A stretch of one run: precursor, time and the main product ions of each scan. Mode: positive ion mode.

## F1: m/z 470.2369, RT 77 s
84.0816:999 86.0588:350 95.0654:290 112.0515:378 129.1034:313 137.0733:299 141.1003:397 147.0757:817 148.0634:336 152.0555:355 155.0892:556 167.0827:341 169.1011:434 187.1072:541 188.1035:336 197.1077:681 200.0924:364 226.1190:303 240.1340:290 242.1141:290 244.1324:560 270.1226:373 284.1642:331 308.1574:364 315.1673:345 336.1635:336 361.6806:355 370.2182:303 388.1994:336 397.2068:322 397.7034:378 427.2516:560 428.2506:360 455.2535:574 456.2390:490 463.7240:401

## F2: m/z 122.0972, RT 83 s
77.0391:346 78.0421:42 79.0549:480 95.0499:114 103.0553:517 104.0602:55 105.0467:144 105.0703:999 106.0740:206

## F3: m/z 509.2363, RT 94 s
86.0617:463 112.0879:128 113.0725:205 116.0682:97 145.0656:110 148.0638:97 152.0611:108 157.0981:136 166.0495:108 168.0683:82 169.0971:87 171.0785:536 172.0813:159 196.0682:85 205.0822:202 217.1252:141 218.1117:85 236.0730:123 242.1168:104 249.1413:92 283.1564:94 297.2791:84 318.1303:999 319.1334:278 320.1371:112 328.1135:115 328.1616:99 341.1767:140 349.1203:100 354.1490:104 357.6592:126 359.0988:94 362.6813:85 381.1509:105 409.1617:87 507.2107:158

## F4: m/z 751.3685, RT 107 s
81.0378:101 129.0515:99 132.1426:111 136.0378:99 147.1169:99 155.0768:101 226.0807:126 245.1775:124 283.1031:101 299.0923:104 301.1903:136 314.0738:131 320.1617:129 360.9387:96 380.1613:223 381.1603:119 422.0893:96 431.1946:168 449.4561:119 462.9878:111 465.1254:161 471.2552:101 472.2893:96 522.5927:114 537.1793:109 545.9619:119 558.5824:101 559.1708:116 597.3434:116 606.6512:104 630.2412:119 654.1517:129 677.2761:129 705.3308:121 721.1738:96 751.3685:999

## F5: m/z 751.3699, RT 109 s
129.1049:165 130.0766:121 155.0863:103 181.0967:101 206.0889:128 222.0871:110 244.1676:196 283.1038:213 301.1873:145 366.1446:132 385.1372:112 395.9636:92 401.3706:106 423.1877:114 435.1129:103 436.4793:95 451.2096:92 451.2883:97 468.1921:92 523.1511:106 526.2969:101 537.5735:154 539.0688:92 545.2244:110 549.1880:101 565.1616:130 611.8074:128 617.7403:92 644.2924:106 662.0110:106 672.1940:95 674.9949:95 735.4827:130 742.6299:92 748.8145:158 751.3668:999

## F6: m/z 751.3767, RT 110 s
127.0827:67 129.1050:73 152.0632:89 163.0293:106 169.0969:87 194.0912:76 213.1262:70 244.1667:173 245.1696:73 248.9854:69 283.1042:69 299.1451:75 301.0873:86 301.1856:403 315.1510:86 380.1601:161 412.1751:75 422.0865:76 423.2019:148 428.1398:76 434.1858:69 460.2060:75 463.2207:64 469.2821:170 470.3080:120 517.2231:73 526.3069:176 527.7864:81 573.0917:123 608.1744:67 623.4797:72 651.2949:83 655.7277:80 717.3877:84 721.6369:76 751.3710:999

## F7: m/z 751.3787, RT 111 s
86.0626:88 102.0528:41 136.0798:39 161.0373:73 226.0861:41 226.1201:77 236.1108:62 244.1671:146 249.0668:54 258.1113:45 283.1132:104 288.1291:45 295.1419:46 297.1507:41 301.1930:140 319.1123:53 350.1490:52 380.1560:63 383.0316:56 387.1534:44 425.6887:48 455.6794:48 469.2893:85 486.1189:45 497.9787:48 499.2759:49 526.2098:66 526.2995:48 534.9305:46 547.1937:43 582.9060:41 587.9661:44 644.0940:55 689.9266:48 748.4097:44 751.3699:999

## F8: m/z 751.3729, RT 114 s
81.8813:48 126.0448:46 166.0883:52 172.1174:69 204.0931:48 226.1162:82 226.1557:68 244.1628:169 254.1167:47 256.0873:54 274.0779:49 283.1049:49 283.1404:54 286.1427:63 301.1852:274 352.1675:69 371.1407:48 372.2236:47 373.1822:57 380.1582:97 411.1420:48 433.1786:63 446.1478:60 451.1734:49 469.2001:51 469.2728:63 471.2207:48 518.7641:61 527.3086:76 530.0917:54 553.5694:53 577.6199:56 623.3154:50 636.2102:52 685.3061:48 751.3741:999

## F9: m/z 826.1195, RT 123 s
188.0725:512 205.0981:114 622.0284:999 623.0316:130

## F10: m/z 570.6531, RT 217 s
84.0484:41 86.0969:628 110.0729:313 136.0755:49 142.1247:133 152.1059:79 183.1495:57 187.1442:269 197.1291:103 199.1790:41 211.1454:42 215.1419:89 217.0839:107 229.1564:999 230.1620:111 384.7038:43 402.1835:43 461.2731:121 472.7306:66 523.7499:77 529.2660:57 565.7878:61 566.2931:55 567.2957:41

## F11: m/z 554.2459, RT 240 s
110.0726:8 148.0008:13 156.0783:13 170.0932:8 177.1281:11 256.0911:11 266.0236:10 279.1330:8 304.2484:11 320.6591:11 321.1273:12 356.8988:11 373.1024:15 395.2603:8 429.2368:11 436.2431:8 438.0967:9 448.2421:8 462.2608:10 464.8079:12 482.7009:11 487.1828:10 501.2212:12 502.2184:8 502.2667:23 505.0525:9 518.2311:27 519.1595:10 524.6473:11 525.0089:12 536.2349:90 537.2384:67 538.2337:24 549.8520:9 551.2587:9 554.2463:999

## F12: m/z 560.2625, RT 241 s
136.0720:18 153.1042:15 173.0420:19 226.1643:22 233.1269:18 250.0296:13 277.1407:14 293.1476:16 295.1245:21 330.1360:15 381.0922:18 390.6943:27 412.1472:16 414.1946:13 424.6631:29 467.1583:22 467.2448:12 468.1782:18 476.2782:20 481.2563:16 501.7924:19 503.2301:15 504.2544:13 506.2328:12 507.1886:21 508.2253:13 509.1409:27 524.1799:20 529.6526:28 539.2229:18 554.2540:15 557.2521:42 557.8864:22 558.2323:19 558.3676:14 560.2638:999

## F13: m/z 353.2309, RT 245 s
107.0858:80 121.0996:108 124.0503:50 127.0865:47 136.0926:66 140.0707:55 142.1244:55 145.1001:56 154.0182:44 166.0827:57 185.1321:43 195.1205:63 196.8459:69 198.1557:59 207.9518:60 211.0516:44 212.9723:54 213.1660:110 217.1593:55 229.0686:48 248.1308:50 250.1079:41 251.0939:61 253.1258:74 272.0678:56 291.1565:61 293.9220:47 297.8395:42 301.0929:50 304.0892:68 306.0698:56 310.1682:42 318.2387:63 330.2179:59 351.2143:47 353.2313:999

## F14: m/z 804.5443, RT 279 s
129.1026:92 130.0504:103 170.0795:79 212.1405:111 245.1174:169 292.8890:119 343.1483:84 362.9956:113 364.1375:79 405.2027:105 413.3130:148 416.8672:100 446.9062:121 488.8944:97 503.8886:129 508.1642:119 520.3049:100 538.2750:124 544.2878:100 545.2662:76 546.6806:116 553.3617:87 565.3255:158 573.3358:87 594.3716:155 595.3056:105 622.0411:129 622.8638:103 628.9811:111 630.1782:108 687.1171:103 700.1887:90 703.1686:105 721.3041:182 727.9984:124 804.5405:999

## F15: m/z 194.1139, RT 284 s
98.0608:75 107.0498:608 108.0527:93 114.9618:85 118.9187:62 119.0843:75 122.0221:58 131.9734:79 134.1116:130 135.0441:999 136.0507:168 140.9560:120 151.0515:68 162.8995:62 179.0849:122 184.8967:74

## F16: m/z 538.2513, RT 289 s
84.0458:75 89.0442:108 118.9708:101 135.1160:88 167.0586:75 184.0790:389 185.0818:79 192.0423:132 200.1061:114 229.0767:48 259.1099:88 267.1576:75 306.9549:90 309.1169:79 314.9680:90 319.9265:46 328.9281:61 370.8706:44 374.7665:64 381.1400:79 408.7972:108 419.2430:64 420.1444:97 425.2271:57 445.2043:86 451.2686:136 465.2435:90 472.8723:70 496.8283:72 502.2291:154 517.2344:97 518.3234:145 520.2302:101 520.2615:101 521.2199:64 538.2506:999

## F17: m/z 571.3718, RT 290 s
86.0980:67 135.0047:74 136.0811:48 136.9309:55 151.0822:61 158.9634:94 194.0810:52 197.0927:203 205.0431:39 220.9304:98 257.1483:59 298.8985:62 323.1816:59 335.4056:58 345.2166:62 349.9598:43 370.9469:66 378.9604:48 410.8775:55 416.2784:33 431.2858:67 444.7238:41 450.0036:43 453.2488:48 461.7313:56 464.2379:37 466.2585:45 467.2156:34 500.7561:50 505.3132:63 511.2089:52 520.8079:56 523.1551:37 551.1953:43 553.3564:136 571.3690:999

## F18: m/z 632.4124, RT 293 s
337.2554:42 355.2643:999 356.2675:278 373.2741:211 374.2770:56 431.2763:62 447.2404:123 448.2504:57 465.2532:225 466.2569:42 483.2676:44

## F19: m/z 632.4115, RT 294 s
337.2515:47 355.2641:999 356.2669:201 357.2723:46 373.2741:208 374.2778:56 431.2784:78 447.2430:155 465.2525:260 466.2561:76 483.2605:46

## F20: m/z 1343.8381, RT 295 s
431.2782:414 432.2816:108 839.5641:999 840.5670:532 841.5709:126

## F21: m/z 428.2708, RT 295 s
147.1178:43 213.1677:45 245.1543:46 337.2524:45 355.2637:999 356.2672:292 373.2732:73 411.2222:52

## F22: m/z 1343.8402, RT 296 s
431.2766:303 432.2832:72 839.5634:999 840.5667:495 841.5715:225

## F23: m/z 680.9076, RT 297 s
183.1520:56 191.1168:43 226.9511:43 271.1475:46 319.2495:85 337.2457:53 355.2664:999 356.2668:406 373.2807:555 373.7234:41 374.2818:64 394.7407:52 401.2534:87 412.2666:45 419.2729:42 428.2680:60 429.2685:55 431.2335:49 431.2836:143 432.2887:43 449.2547:43 456.2452:98 465.2538:117 477.2644:52 499.1865:52 539.4339:45 546.2488:58 605.4002:42 606.8643:49 632.8027:40 632.8657:51 633.4022:40 637.9285:52 651.3864:66

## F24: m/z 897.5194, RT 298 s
80.9488:93 86.0976:44 431.2881:152 453.2647:171 454.2676:75 489.2357:999 490.2389:272 491.2333:424 492.2387:83

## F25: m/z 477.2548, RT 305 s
82.9454:114 105.0691:107 121.0636:89 150.0665:130 173.1370:118 200.1521:74 216.0346:72 216.1216:130 223.0677:112 224.9028:148 254.1012:76 275.0267:145 305.8437:107 320.9655:72 323.0748:181 346.8621:101 349.0421:87 353.2261:89 371.1370:110 378.8644:118 403.1228:98 413.2359:293 414.2416:156 415.2570:87 418.2158:74 421.1607:125 431.2432:510 432.2476:241 433.1770:72 449.2635:999 450.2595:174 451.2268:76 456.2447:83 462.2684:123 475.3113:148 475.3452:159

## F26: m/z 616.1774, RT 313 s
128.9526:131 151.9749:77 161.9688:104 177.0403:114 224.9953:75 261.0739:62 268.9988:123 283.1434:91 288.8612:91 290.9309:93 331.9486:83 344.9727:64 357.0728:83 384.8337:83 410.8094:106 414.3042:81 453.2054:62 462.9075:66 475.9901:187 477.9885:131 478.2479:73 485.0237:66 490.2219:69 494.0106:156 517.1595:69 518.7150:75 520.1572:60 538.9621:69 540.0118:212 543.1534:75 551.0708:60 557.1512:291 558.1733:112 597.1565:75 600.1586:79 616.1774:999

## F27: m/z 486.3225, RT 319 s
109.1049:88 112.0374:70 136.0760:67 147.0598:62 187.1035:52 218.0223:68 226.9542:84 249.0829:50 269.9508:49 275.9390:62 296.9672:65 306.9525:45 309.1243:78 310.8176:63 310.9346:34 311.1836:84 322.9250:55 328.8415:37 330.9964:32 335.1631:80 348.7833:70 370.4340:67 373.2244:86 373.8021:55 397.1555:67 397.2694:101 421.2565:94 447.1544:65 453.2639:96 460.1463:62 486.3217:999

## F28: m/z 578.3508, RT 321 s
128.9555:52 184.0706:54 188.0699:59 192.0179:65 226.9548:85 251.0931:76 264.9260:63 323.2375:79 364.8880:52 369.6949:86 370.2690:67 382.8434:77 391.1842:77 399.7154:63 413.2596:83 423.2351:45 426.2349:49 431.2747:117 436.7108:40 441.9438:59 444.8560:61 459.2350:36 464.8349:81 508.6952:38 546.2624:52 550.2222:139 553.8264:43 560.3292:86 564.6910:77 578.3455:999

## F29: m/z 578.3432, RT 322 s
115.9593:82 147.1135:123 177.0433:104 188.0695:126 226.9554:70 245.0841:106 262.9461:114 263.1301:92 269.1447:106 275.0017:119 282.9124:99 290.9508:77 303.0929:77 307.1883:90 326.9135:150 336.8926:135 356.8881:99 362.8922:70 370.8939:90 380.9327:73 404.9619:111 413.2695:150 428.3040:126 430.0170:133 433.0497:99 446.8650:90 454.7388:73 474.5744:131 489.7913:184 506.3839:77 534.9236:80 558.3097:85 560.3361:94 561.3306:150 562.3497:97 578.3411:999

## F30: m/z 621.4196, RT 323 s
269.9404:46 287.9431:83 288.9342:55 289.9435:70 331.9555:86 351.9590:89 353.9561:54 391.9754:70 393.9680:202 413.9745:92 415.9724:80 455.9852:105 457.9838:48 475.9968:163 477.9866:357 478.9767:43 540.0070:999 541.0078:140 558.0151:355 559.0312:51 602.0173:49 621.4183:51

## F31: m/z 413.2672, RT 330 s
90.9771:76 119.0882:88 120.0906:158 124.1189:70 133.9666:74 160.9232:66 175.1166:78 187.9772:72 188.8664:57 188.9010:80 202.8959:51 213.0819:72 216.8739:80 219.8635:55 231.0539:100 254.0027:57 265.1971:86 279.2297:78 287.8147:74 305.9103:92 309.1381:57 333.8724:65 343.7960:55 351.1444:66 353.2507:59 355.1455:66 388.0726:70 393.2854:86 394.2084:65 397.8421:53 413.2645:999

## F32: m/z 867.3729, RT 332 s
451.9439:45 453.1677:999 454.1731:250 455.1704:121

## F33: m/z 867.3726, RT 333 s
437.1937:43 453.1680:999 454.1727:391 455.1683:129

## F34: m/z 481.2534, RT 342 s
90.0554:113 128.9540:101 158.9636:113 161.0115:89 180.9367:99 199.0418:128 229.1530:128 238.8607:89 262.8551:76 264.8538:89 272.8363:118 286.8998:76 300.9045:74 308.8478:86 323.9561:94 357.1936:113 365.1613:76 367.2203:136 373.1723:79 417.2332:143 435.2459:999 436.2468:52 437.2487:126 476.2675:84

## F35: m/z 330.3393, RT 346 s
88.0783:76 106.0857:279 124.0516:61 140.9987:83 151.9388:103 155.0860:105 156.8885:108 164.9796:115 183.1683:91 199.0981:91 201.0100:66 218.8627:56 220.9209:91 227.1201:108 229.1257:86 231.1013:86 236.0563:61 240.1536:86 267.8417:59 267.9014:78 273.0351:120 278.0103:122 288.0905:91 292.9934:73 302.1574:135 305.1603:98 312.3275:211 330.3352:999

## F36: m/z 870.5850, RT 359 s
216.0626:67 263.2439:59 337.2751:999 338.2786:138 437.2604:54 438.2662:70 460.2828:177 461.2865:55 473.2382:44 474.2508:63 475.2401:174 478.2940:887 479.2997:183 480.2972:66

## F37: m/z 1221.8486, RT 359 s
435.2523:51 437.2660:611 438.2699:210 823.5316:81 824.5436:150 825.5497:155 826.5430:45 828.5346:77 829.5544:999 830.5590:559 831.5607:153

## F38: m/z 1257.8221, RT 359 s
473.2401:999 474.2441:257 475.2391:266 476.2371:52 829.5488:45

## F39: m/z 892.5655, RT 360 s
97.1042:64 136.0771:54 290.8751:41 296.9570:54 326.1687:41 385.0968:41 415.2813:46 437.2640:455 438.2699:79 439.2339:95 457.2292:382 458.2395:317 474.2030:62 485.2786:45 486.1643:44 490.6889:46 491.2034:47 496.2275:107 497.2247:52 498.2345:66 500.2148:90 500.2755:999 501.2746:213 505.2494:95 527.2095:51 545.2175:42 679.3779:60 835.4925:42 842.5218:51 845.5306:192 846.5235:96 849.5272:44 851.5549:185 852.5320:61 852.5680:70 861.4787:45

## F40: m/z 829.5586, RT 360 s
415.2808:158 416.2840:83 437.1932:500 437.2632:999 438.1952:140 438.2690:354 627.4013:46 635.3848:40 759.5469:40 775.5319:43 825.5408:43 827.5102:50 829.5542:298

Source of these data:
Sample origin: Enterococcus faecium
Mass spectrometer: maXis
Preparation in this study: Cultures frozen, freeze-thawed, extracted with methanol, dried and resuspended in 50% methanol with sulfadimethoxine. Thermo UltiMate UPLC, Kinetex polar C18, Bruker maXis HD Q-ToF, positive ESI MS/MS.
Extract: methanol
Material: bacterial culture
Time: 72 h anaerobic incubation
Medium: fecal culture medium with bile salts
Strain: Enterococcus faecium 503
Method: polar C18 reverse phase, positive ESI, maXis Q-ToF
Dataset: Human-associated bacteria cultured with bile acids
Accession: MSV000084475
